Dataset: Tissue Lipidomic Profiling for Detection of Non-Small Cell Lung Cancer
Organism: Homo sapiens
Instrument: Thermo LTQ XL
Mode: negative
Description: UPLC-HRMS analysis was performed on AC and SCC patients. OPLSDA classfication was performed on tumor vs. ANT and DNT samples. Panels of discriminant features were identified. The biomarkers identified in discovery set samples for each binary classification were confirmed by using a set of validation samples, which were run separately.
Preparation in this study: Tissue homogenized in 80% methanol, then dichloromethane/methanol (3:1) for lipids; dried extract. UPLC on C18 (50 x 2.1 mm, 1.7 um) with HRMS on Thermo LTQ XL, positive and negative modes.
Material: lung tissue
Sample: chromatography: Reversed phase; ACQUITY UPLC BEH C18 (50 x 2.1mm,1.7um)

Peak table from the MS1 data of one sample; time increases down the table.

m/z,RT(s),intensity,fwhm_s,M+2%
931.6170,74,1.9e5,10,-
436.2516,74,1.8e5,14,-
1124.6251,74,1.8e5,10,-
625.3344,74,1.7e5,16,-
550.3503,74,1.4e5,12,-
365.2358,74,1.4e5,30,-
312.2536,74,1.4e5,10,-
401.2455,74,1.2e5,8,-
149.8307,74,1.2e5,12,-
146.0232,74,7.9e4,26,-
145.0130,74,6.6e4,10,-
249.9773,74,6.3e4,16,-
594.3400,74,6.1e4,10,-
122.0312,74,4.1e4,16,-
339.2321,76,3.1e5,12,-
599.3601,76,1.8e5,10,-
123.9005,76,1.4e5,63,-
1036.6090,76,1.2e5,12,-
123.0071,76,9.5e4,30,-
957.6322,76,9.4e4,10,-
141.0192,76,7.0e4,20,-
109.0711,76,6.2e4,12,-
130.0395,76,6.1e4,16,-
416.2833,78,1.3e5,8,-
514.3116,78,1.2e5,18,-
584.2582,78,7.6e4,14,-
186.1123,78,7.0e4,20,-
472.3634,80,4.6e5,10,-
498.3790,80,1.1e5,8,-
369.2445,80,9.7e4,10,-
644.3929,80,8.7e4,12,-
842.9379,80,8.4e4,8,-
411.0164,80,5.4e4,12,-
103.0384,82,4.2e5,37,-
158.0808,82,8.3e4,187,-
233.0465,82,8.0e4,20,-
694.4287,82,7.4e4,10,-
224.8023,82,6.8e4,8,-
106.0030,84,9.9e4,18,-
529.3727,84,8.0e4,16,-
538.3506,84,7.1e4,12,-
636.3486,86,3.4e5,14,-
585.3396,86,2.7e5,16,-
231.0307,86,1.6e5,39,-
508.3033,86,1.5e5,24,-
213.0033,86,1.5e5,33,-
611.1434,86,1.2e5,47,-
959.6453,86,1.1e5,8,-
610.3355,86,6.2e4,10,-
421.1045,88,4.8e5,10,-
121.0027,88,4.4e5,47,-
323.2585,88,4.0e5,12,-
163.0234,88,4.0e5,20,-
295.2271,88,3.9e5,14,-
419.1080,88,3.3e5,8,-
412.2855,88,3.2e5,14,-
459.2930,88,2.9e5,16,-
165.0391,88,2.8e5,14,-
409.2722,88,2.8e5,18,-
236.1044,88,2.8e5,20,-
558.3315,88,2.5e5,12,-
479.2783,88,2.3e5,16,-
537.3189,88,2.3e5,23,-
384.2571,88,2.2e5,20,-
360.2668,88,2.1e5,10,-
663.3750,88,1.9e5,18,-
119.0235,88,1.9e5,74,-
126.0010,88,1.8e5,29,-
105.0177,88,1.6e5,18,-
389.2458,88,1.6e5,8,-
404.2827,88,1.5e5,14,-
441.3212,88,1.4e5,6,-
173.0806,88,1.4e5,33,-
211.0352,88,1.4e5,123,-
148.0137,88,1.3e5,37,-
207.0136,88,1.3e5,37,-
201.0041,88,1.1e5,66,-
393.2409,88,1.0e5,35,-
121.9980,88,8.0e4,12,-
176.9928,88,7.0e4,55,-
154.9971,90,5.4e5,20,-
187.9406,90,4.5e5,33,-
339.2533,90,4.4e5,16,-
166.0132,90,3.9e5,16,-
327.2531,90,3.9e5,14,-
483.3683,90,3.8e5,16,-
594.3763,90,3.7e5,14,-
392.3162,90,3.4e5,10,-
417.3006,90,3.2e5,10,-
407.2562,90,3.1e5,12,-
351.2534,90,3.1e5,10,-
497.2877,90,3.0e5,14,-
465.2971,90,3.0e5,8,-
405.3004,90,2.8e5,10,-
393.3004,90,2.7e5,14,-
352.2850,90,2.6e5,8,-
242.1754,90,2.6e5,20,-
435.3109,90,2.5e5,12,-
582.3402,90,2.4e5,8,-
507.3681,90,2.4e5,14,-
